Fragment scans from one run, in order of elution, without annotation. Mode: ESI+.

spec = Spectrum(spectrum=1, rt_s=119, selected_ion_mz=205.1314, peaks=[
    (98.976,9),
    (101.017,10),
    (102.997,15),
    (106.996,6),
    (121.010,13),
    (139.018,11),
    (144.983,8),
    (145.008,28),
    (146.018,6),
    (161.065,7),
    (163.019,100),
    (178.122,5),
    (181.031,19)
])

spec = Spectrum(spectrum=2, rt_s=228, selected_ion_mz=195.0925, peaks=[
    (109.150,7),
    (151.051,5),
    (152.049,5),
    (155.972,9),
    (158.994,7),
    (177.067,6),
    (178.064,6),
    (193.161,6),
    (195.093,100)
])

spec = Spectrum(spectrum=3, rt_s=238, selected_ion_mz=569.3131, peaks=[
    (278.964,8),
    (361.134,8),
    (567.300,5),
    (569.314,100)
])

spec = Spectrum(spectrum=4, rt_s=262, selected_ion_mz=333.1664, peaks=[
    (91.947,28),
    (142.041,28),
    (156.140,21),
    (181.112,30),
    (205.134,25),
    (222.978,19),
    (240.911,23),
    (291.129,34),
    (293.174,72),
    (308.904,24),
    (331.149,40),
    (331.210,34),
    (333.163,100)
])

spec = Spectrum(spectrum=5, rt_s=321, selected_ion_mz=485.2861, peaks=[
    (105.068,18),
    (146.089,15),
    (159.115,20),
    (223.054,20),
    (230.176,15),
    (245.081,21),
    (261.109,100),
    (262.112,42),
    (262.144,15),
    (263.163,17),
    (264.131,16),
    (265.141,18),
    (294.231,15),
    (295.209,12),
    (319.249,10),
    (333.160,18),
    (337.250,14),
    (338.260,11),
    (358.663,15),
    (366.746,15),
    (375.091,11),
    (393.125,12),
    (403.122,11),
    (412.286,57),
    (413.269,20),
    (430.299,33),
    (448.309,26),
    (466.326,36),
    (467.317,14),
    (483.207,12)
])

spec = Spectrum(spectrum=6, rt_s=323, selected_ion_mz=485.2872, peaks=[
    (159.114,6),
    (163.111,12),
    (213.162,5),
    (233.075,6),
    (233.117,5),
    (261.111,100),
    (262.109,26),
    (263.130,9),
    (279.086,6),
    (297.100,7),
    (301.101,6),
    (304.112,7),
    (313.089,5),
    (319.242,13),
    (333.163,8),
    (334.719,10),
    (337.252,14),
    (338.253,6),
    (341.237,5),
    (371.106,7),
    (374.932,7),
    (393.109,10),
    (412.291,16),
    (413.286,10),
    (424.119,6),
    (448.298,7),
    (449.177,6),
    (466.308,13),
    (467.317,7),
    (485.282,10)
])

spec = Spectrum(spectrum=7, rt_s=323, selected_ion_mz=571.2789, peaks=[
    (223.060,4),
    (261.110,100),
    (262.109,12),
    (332.155,3),
    (333.165,30),
    (334.171,13),
    (337.101,4),
    (456.268,4),
    (509.666,4),
    (514.267,3),
    (515.180,4)
])

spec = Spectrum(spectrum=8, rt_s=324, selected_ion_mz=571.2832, peaks=[
    (53.971,3),
    (155.077,4),
    (163.126,4),
    (261.110,100),
    (262.114,14),
    (312.698,4),
    (321.160,3),
    (333.168,22),
    (334.169,4),
    (337.100,3),
    (341.150,3),
    (470.290,3),
    (545.497,4)
])

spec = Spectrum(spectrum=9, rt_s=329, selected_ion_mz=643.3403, peaks=[
    (163.116,8),
    (190.056,7),
    (315.096,6),
    (319.146,11),
    (331.165,5),
    (332.153,7),
    (333.169,100),
    (334.169,13),
    (334.223,5),
    (335.180,14),
    (336.173,6),
    (337.110,11),
    (455.665,7),
    (485.302,11),
    (488.290,5),
    (606.171,9)
])

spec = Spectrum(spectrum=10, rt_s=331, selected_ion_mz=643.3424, peaks=[
    (264.181,8),
    (277.106,6),
    (312.180,5),
    (317.167,8),
    (330.179,7),
    (331.122,6),
    (331.143,10),
    (333.167,100),
    (334.170,30),
    (335.182,12),
    (347.112,8),
    (381.746,8),
    (407.178,5),
    (412.285,9),
    (454.250,5),
    (476.288,7),
    (485.285,5),
    (485.785,9),
    (527.162,7),
    (629.315,5)
])

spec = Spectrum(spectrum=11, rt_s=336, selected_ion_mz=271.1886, peaks=[
    (91.121,5),
    (113.987,5),
    (146.089,5),
    (157.101,4),
    (159.081,3),
    (170.088,6),
    (175.109,4),
    (199.154,4),
    (211.056,6),
    (229.113,5),
    (231.171,4),
    (235.134,7),
    (236.142,4),
    (244.133,5),
    (253.138,14),
    (253.185,4),
    (262.146,15),
    (269.172,6),
    (269.218,4),
    (271.189,100)
])

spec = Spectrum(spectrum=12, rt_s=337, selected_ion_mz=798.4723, peaks=[
    (155.109,7),
    (291.101,8),
    (333.170,7),
    (335.173,12),
    (454.247,9),
    (455.265,5),
    (488.298,100),
    (489.301,35),
    (490.263,6),
    (490.315,9),
    (502.329,7),
    (504.272,4),
    (690.343,8),
    (700.381,5),
    (782.432,6),
    (798.472,6)
])

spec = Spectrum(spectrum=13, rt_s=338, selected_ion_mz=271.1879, peaks=[
    (105.073,3),
    (107.084,6),
    (110.072,4),
    (131.089,4),
    (133.000,4),
    (145.104,4),
    (151.996,4),
    (188.060,4),
    (188.105,3),
    (192.049,4),
    (199.107,7),
    (206.113,6),
    (211.144,3),
    (212.127,4),
    (214.135,3),
    (235.126,4),
    (244.135,7),
    (245.142,4),
    (252.233,4),
    (253.135,8),
    (254.141,5),
    (262.142,4),
    (269.153,5),
    (269.178,3),
    (269.236,4),
    (271.188,100)
])

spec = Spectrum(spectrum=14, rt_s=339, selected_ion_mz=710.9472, peaks=[
    (209.135,4),
    (213.166,4),
    (215.179,5),
    (283.235,6),
    (302.175,9),
    (319.244,15),
    (337.251,30),
    (338.259,10),
    (339.256,7),
    (370.237,4),
    (412.283,100),
    (413.286,43),
    (414.291,7),
    (430.297,27),
    (431.297,11),
    (432.303,6),
    (448.305,35),
    (449.310,8),
    (450.328,5),
    (454.251,5),
    (466.318,72),
    (467.320,27),
    (468.323,14),
    (472.266,13),
    (473.266,7),
    (488.296,30),
    (489.299,13),
    (490.302,8),
    (547.286,4),
    (707.473,4),
    (710.943,12)
])

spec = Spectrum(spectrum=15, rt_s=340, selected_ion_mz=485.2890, peaks=[
    (121.102,10),
    (158.080,27),
    (159.091,10),
    (185.129,11),
    (187.150,8),
    (189.136,9),
    (199.147,13),
    (209.138,12),
    (210.139,9),
    (211.153,9),
    (213.165,16),
    (223.145,9),
    (227.147,18),
    (228.147,8),
    (241.199,12),
    (261.112,10),
    (283.207,8),
    (319.243,25),
    (337.251,58),
    (338.254,13),
    (370.235,9),
    (412.283,100),
    (413.281,25),
    (430.293,51),
    (431.295,26),
    (448.305,53),
    (449.308,31),
    (466.318,80),
    (467.321,46),
    (468.322,12),
    (470.283,21),
    (471.296,8),
    (476.275,10),
    (476.781,9),
    (483.353,9),
    (485.287,59)
])

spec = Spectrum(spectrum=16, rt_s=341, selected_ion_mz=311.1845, peaks=[
    (92.865,6),
    (111.044,12),
    (125.060,9),
    (133.028,5),
    (133.102,5),
    (142.091,6),
    (149.100,5),
    (153.054,17),
    (154.056,8),
    (165.085,8),
    (177.093,9),
    (181.052,8),
    (181.120,9),
    (186.133,5),
    (191.108,31),
    (192.105,5),
    (195.104,6),
    (209.118,56),
    (210.122,6),
    (221.119,8),
    (229.159,6),
    (237.113,100),
    (238.115,13),
    (239.119,7),
    (241.108,5),
    (248.175,5),
    (255.122,34),
    (256.125,9),
    (263.165,7),
    (275.162,10),
    (291.158,9),
    (292.257,5),
    (293.175,26),
    (295.184,7),
    (309.165,6),
    (311.183,50)
])

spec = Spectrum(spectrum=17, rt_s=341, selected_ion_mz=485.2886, peaks=[
    (145.102,11),
    (158.082,10),
    (198.132,13),
    (211.153,13),
    (213.169,21),
    (221.136,20),
    (222.968,13),
    (227.142,22),
    (230.167,12),
    (233.076,14),
    (241.160,12),
    (243.141,12),
    (261.112,23),
    (262.128,12),
    (319.240,30),
    (320.256,11),
    (333.171,11),
    (337.252,54),
    (338.258,27),
    (356.270,20),
    (367.119,13),
    (412.287,81),
    (413.279,24),
    (414.254,12),
    (414.293,14),
    (430.295,53),
    (431.302,19),
    (448.305,40),
    (466.318,100),
    (467.320,27),
    (468.318,15),
    (470.287,34),
    (471.284,10),
    (476.797,19),
    (483.347,16),
    (485.287,27)
])

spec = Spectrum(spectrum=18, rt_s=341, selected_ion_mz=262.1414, peaks=[
    (135.081,69),
    (137.096,92),
    (149.061,76),
    (152.072,89),
    (165.102,54),
    (173.961,100),
    (189.131,61),
    (204.104,90),
    (205.122,64),
    (233.073,82),
    (243.113,64),
    (247.195,56),
    (260.233,61)
])

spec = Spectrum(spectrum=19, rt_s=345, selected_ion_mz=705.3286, peaks=[
    (62.039,4),
    (107.047,4),
    (149.060,13),
    (163.114,17),
    (261.081,42),
    (262.080,5),
    (277.306,4),
    (279.092,43),
    (280.096,9),
    (297.101,36),
    (298.104,9),
    (315.110,4),
    (333.176,5),
    (357.096,6),
    (375.100,20),
    (391.204,4),
    (393.112,27),
    (394.117,5),
    (413.152,7),
    (427.144,4),
    (463.138,4),
    (464.153,4),
    (469.213,6),
    (483.204,100),
    (484.210,29),
    (485.204,11),
    (505.144,9),
    (506.144,5),
    (519.201,4),
    (523.158,5),
    (541.166,14),
    (561.210,5),
    (597.224,20),
    (598.229,4),
    (635.267,7),
    (653.289,25)
])

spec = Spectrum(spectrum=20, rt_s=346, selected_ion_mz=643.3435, peaks=[
    (239.136,3),
    (256.129,2),
    (277.104,3),
    (297.100,4),
    (311.184,3),
    (333.167,100),
    (334.170,20),
    (334.236,3),
    (335.182,19),
    (336.186,8),
    (337.105,5),
    (378.203,3),
    (641.360,2)
])

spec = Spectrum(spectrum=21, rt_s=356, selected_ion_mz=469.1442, peaks=[
    (156.136,5),
    (177.110,5),
    (206.116,8),
    (238.214,6),
    (245.078,5),
    (245.116,18),
    (261.110,4),
    (267.090,4),
    (273.044,6),
    (277.070,4),
    (323.117,6),
    (333.161,7),
    (467.536,6),
    (469.146,100)
])

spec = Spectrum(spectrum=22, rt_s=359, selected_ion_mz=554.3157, peaks=[
    (110.070,7),
    (137.021,9),
    (207.095,7),
    (236.065,7),
    (237.098,9),
    (261.106,9),
    (277.112,6),
    (299.106,9),
    (305.147,9),
    (311.176,6),
    (316.167,6),
    (331.151,22),
    (332.159,6),
    (333.166,100),
    (334.173,15),
    (337.100,10),
    (361.139,9),
    (444.233,7),
    (551.314,6),
    (554.314,13)
])

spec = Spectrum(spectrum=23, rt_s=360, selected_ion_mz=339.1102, peaks=[
    (81.082,7),
    (179.117,5),
    (200.040,6),
    (213.074,12),
    (238.057,6),
    (263.241,6),
    (264.034,4),
    (293.173,9),
    (295.225,5),
    (314.140,6),
    (322.250,9),
    (324.182,5),
    (332.134,5),
    (337.105,100),
    (337.205,27)
])

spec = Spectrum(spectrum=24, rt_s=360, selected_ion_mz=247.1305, peaks=[
    (109.103,18),
    (111.116,21),
    (119.084,27),
    (122.073,33),
    (136.090,31),
    (137.096,34),
    (145.010,31),
    (150.105,20),
    (160.081,17),
    (163.017,17),
    (163.071,15),
    (164.029,21),
    (172.123,18),
    (174.076,22),
    (177.132,22),
    (189.083,27),
    (193.026,15),
    (193.119,22),
    (208.006,17),
    (223.035,18),
    (241.154,16),
    (245.079,80),
    (245.113,43),
    (245.151,30),
    (247.133,100)
])

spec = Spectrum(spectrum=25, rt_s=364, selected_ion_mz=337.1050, peaks=[
    (74.910,5),
    (113.068,2),
    (145.101,2),
    (147.134,3),
    (148.087,3),
    (149.059,2),
    (179.144,2),
    (205.084,5),
    (219.100,2),
    (227.051,3),
    (231.757,3),
    (236.917,3),
    (249.986,4),
    (256.057,3),
    (281.134,3),
    (281.745,3),
    (293.175,6),
    (295.187,5),
    (301.156,3),
    (317.172,3),
    (321.225,2),
    (334.171,4),
    (335.184,100),
    (335.294,13),
    (337.106,90)
])

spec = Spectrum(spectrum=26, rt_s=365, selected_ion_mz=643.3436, peaks=[
    (97.101,3),
    (149.059,4),
    (209.119,3),
    (235.203,2),
    (238.120,2),
    (239.129,4),
    (249.189,2),
    (255.123,4),
    (267.198,2),
    (278.108,4),
    (293.176,3),
    (295.189,5),
    (311.186,4),
    (315.096,2),
    (328.197,2),
    (330.134,2),
    (330.226,6),
    (330.382,2),
    (333.168,100),
    (333.290,3),
    (334.171,23),
    (335.183,54),
    (336.185,8),
    (337.103,30),
    (338.103,3),
    (371.182,2),
    (490.256,2),
    (641.351,3)
])

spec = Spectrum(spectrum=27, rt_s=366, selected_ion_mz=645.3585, peaks=[
    (149.062,4),
    (167.108,3),
    (183.069,3),
    (221.861,3),
    (259.093,2),
    (295.185,7),
    (296.195,4),
    (297.090,3),
    (317.176,3),
    (323.116,2),
    (331.159,2),
    (333.168,100),
    (334.172,23),
    (335.184,54),
    (336.184,8),
    (336.257,3),
    (337.105,51),
    (337.194,4),
    (338.107,13),
    (355.096,2),
    (355.245,2),
    (488.275,2),
    (496.215,3),
    (533.253,2),
    (643.264,4),
    (645.352,3)
])

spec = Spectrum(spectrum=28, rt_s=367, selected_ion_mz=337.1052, peaks=[
    (149.058,5),
    (163.117,2),
    (179.139,2),
    (192.992,3),
    (195.053,3),
    (207.057,4),
    (214.002,3),
    (219.099,2),
    (243.085,3),
    (275.113,3),
    (277.206,2),
    (310.375,3),
    (315.310,3),
    (335.183,45),
    (335.294,6),
    (337.106,100)
])

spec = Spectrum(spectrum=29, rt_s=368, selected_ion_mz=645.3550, peaks=[
    (149.062,5),
    (295.195,5),
    (318.177,5),
    (331.829,7),
    (333.168,98),
    (334.170,12),
    (335.181,26),
    (337.106,100),
    (337.179,4),
    (338.111,26),
    (339.105,6),
    (462.180,6),
    (643.252,7)
])

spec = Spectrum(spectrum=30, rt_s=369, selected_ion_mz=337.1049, peaks=[
    (148.070,3),
    (162.129,3),
    (167.070,2),
    (174.003,3),
    (177.131,3),
    (189.133,3),
    (225.099,2),
    (238.126,3),
    (249.150,4),
    (255.866,3),
    (293.171,4),
    (297.046,3),
    (321.141,2),
    (321.196,3),
    (334.175,2),
    (335.184,21),
    (335.294,8),
    (337.105,100)
])

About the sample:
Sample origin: Tunicata
Mass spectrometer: Bruker Maxis qTOF
Preparation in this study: Tunicate extracts analysed on a Bruker Maxis qTOF mass spectrometer.
Setting: South Africa marine collection
Method: Bruker Maxis qTOF
Material: tunicate extract
Project: South African Tunicate Collection
Accession: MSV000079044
